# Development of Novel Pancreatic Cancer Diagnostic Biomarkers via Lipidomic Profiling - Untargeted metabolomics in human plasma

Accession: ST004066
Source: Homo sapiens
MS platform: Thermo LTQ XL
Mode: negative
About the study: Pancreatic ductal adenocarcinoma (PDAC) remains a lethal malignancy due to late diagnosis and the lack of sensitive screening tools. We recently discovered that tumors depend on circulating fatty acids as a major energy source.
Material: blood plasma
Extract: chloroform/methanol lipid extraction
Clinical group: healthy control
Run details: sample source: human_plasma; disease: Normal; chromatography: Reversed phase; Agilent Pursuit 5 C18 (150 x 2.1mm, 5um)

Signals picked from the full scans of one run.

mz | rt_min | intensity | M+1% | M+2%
243.2 | 11.75 | 4.5e4 | - | -
670.6 | 11.85 | 4.7e4 | - | -
170.9 | 12.01 | 2.5e4 | - | -
119.9 | 12.04 | 2.5e4 | - | -
130.0 | 12.06 | 7.1e4 | - | -
213.0 | 12.06 | 3.1e4 | - | -
105.0 | 12.07 | 2.9e4 | - | -
139.0 | 12.09 | 3.0e4 | - | -
327.3 | 12.09 | 2.4e4 | - | -
238.9 | 12.15 | 3.5e4 | - | -
243.2 | 12.37 | 4.9e4 | - | -
201.1 | 12.38 | 5.8e4 | - | -
215.2 | 12.39 | 4.7e4 | - | -
201.1 | 12.45 | 5.3e4 | - | -
215.2 | 12.55 | 4.5e4 | - | -
201.1 | 12.56 | 5.8e4 | - | -
243.2 | 12.56 | 5.3e4 | - | -
313.3 | 12.56 | 3.2e4 | - | -
341.3 | 12.56 | 2.5e4 | - | -
201.1 | 12.62 | 5.0e4 | - | -
215.2 | 12.65 | 4.6e4 | - | -
293.2 | 12.65 | 2.5e4 | - | -
327.3 | 12.66 | 2.5e4 | - | -
684.6 | 12.99 | 1.1e5 | 45 | 26
694.6 | 12.99 | 4.9e4 | - | -
711.6 | 12.99 | 3.3e4 | - | -
170.9 | 13.13 | 2.5e4 | - | -
139.0 | 13.25 | 2.7e4 | - | -
187.1 | 13.51 | 6.3e4 | - | -
187.1 | 13.64 | 5.8e4 | - | -
187.1 | 13.85 | 6.0e4 | - | -
170.9 | 13.86 | 2.4e4 | - | -
187.1 | 14.17 | 4.9e4 | - | -
187.1 | 14.32 | 5.9e4 | - | -
159.1 | 14.93 | 2.8e4 | - | -
299.3 | 15.15 | 3.5e4 | - | -
327.3 | 15.30 | 2.5e4 | - | -
243.2 | 15.39 | 4.3e4 | - | -
313.3 | 15.39 | 3.1e4 | - | -
316.9 | 15.40 | 2.5e4 | - | -
159.1 | 15.56 | 2.9e4 | - | -
187.1 | 15.75 | 5.7e4 | - | -
139.0 | 17.05 | 4.3e4 | - | -
147.0 | 17.09 | 1.6e5 | - | -
119.9 | 17.09 | 8.5e4 | - | -
121.9 | 17.09 | 2.9e4 | - | -
62.0 | 17.09 | 2.6e4 | - | -
187.1 | 17.10 | 3.7e4 | - | -
92.9 | 17.25 | 3.2e4 | - | -
213.0 | 17.25 | 3.1e4 | - | -
94.9 | 17.27 | 3.3e4 | - | -
238.9 | 17.40 | 1.3e5 | - | -
249.0 | 17.41 | 2.4e5 | - | -
316.9 | 17.41 | 1.1e5 | - | -
306.9 | 17.41 | 7.7e4 | - | -
295.0 | 17.44 | 1.2e5 | - | -
310.9 | 17.44 | 9.6e4 | - | -
170.9 | 17.44 | 7.3e4 | - | -
362.9 | 17.44 | 6.7e4 | - | -
105.0 | 17.45 | 7.8e4 | - | -
159.0 | 17.50 | 5.0e5 | 13 | 16
227.0 | 17.50 | 2.7e5 | - | -
288.9 | 17.50 | 1.9e5 | - | -
148.9 | 17.50 | 1.8e5 | - | -
216.9 | 17.50 | 1.3e5 | - | -
273.0 | 17.50 | 1.1e5 | - | -
278.9 | 17.50 | 8.9e4 | - | -
150.9 | 17.50 | 7.5e4 | - | -
304.9 | 17.51 | 9.7e4 | - | -
191.9 | 17.53 | 6.8e4 | - | -
166.9 | 17.54 | 9.2e4 | - | -
154.9 | 17.62 | 6.5e4 | - | -
121.9 | 17.71 | 4.9e4 | - | -
154.9 | 17.82 | 5.2e4 | - | -
344.0 | 17.82 | 5.4e4 | - | -
147.0 | 17.88 | 1.7e5 | - | -
91.0 | 17.94 | 9.2e5 | - | -
94.9 | 17.94 | 1.1e5 | - | -
91.0 | 18.09 | 6.8e5 | - | -
92.9 | 18.09 | 1.0e5 | - | -
91.0 | 18.19 | 1.5e6 | - | -
119.9 | 18.19 | 1.8e5 | - | -
169.0 | 18.22 | 5.4e4 | - | -
91.0 | 18.36 | 4.2e5 | - | -
91.0 | 18.48 | 9.0e5 | - | -
169.0 | 18.62 | 5.8e4 | - | -
89.0 | 18.71 | 6.5e4 | - | -
91.0 | 18.72 | 6.6e5 | - | -
92.9 | 18.72 | 6.5e4 | - | -
91.0 | 18.86 | 7.9e5 | - | -
89.0 | 18.92 | 7.3e4 | - | -
91.0 | 18.96 | 7.9e5 | - | -
169.0 | 19.00 | 5.9e4 | - | -
91.0 | 19.23 | 9.9e5 | - | -
169.0 | 19.52 | 5.4e4 | - | -
91.0 | 19.60 | 1.2e6 | - | -
119.9 | 19.64 | 5.6e4 | - | -
91.0 | 19.85 | 8.6e5 | - | -
91.0 | 19.93 | 1.2e6 | - | -
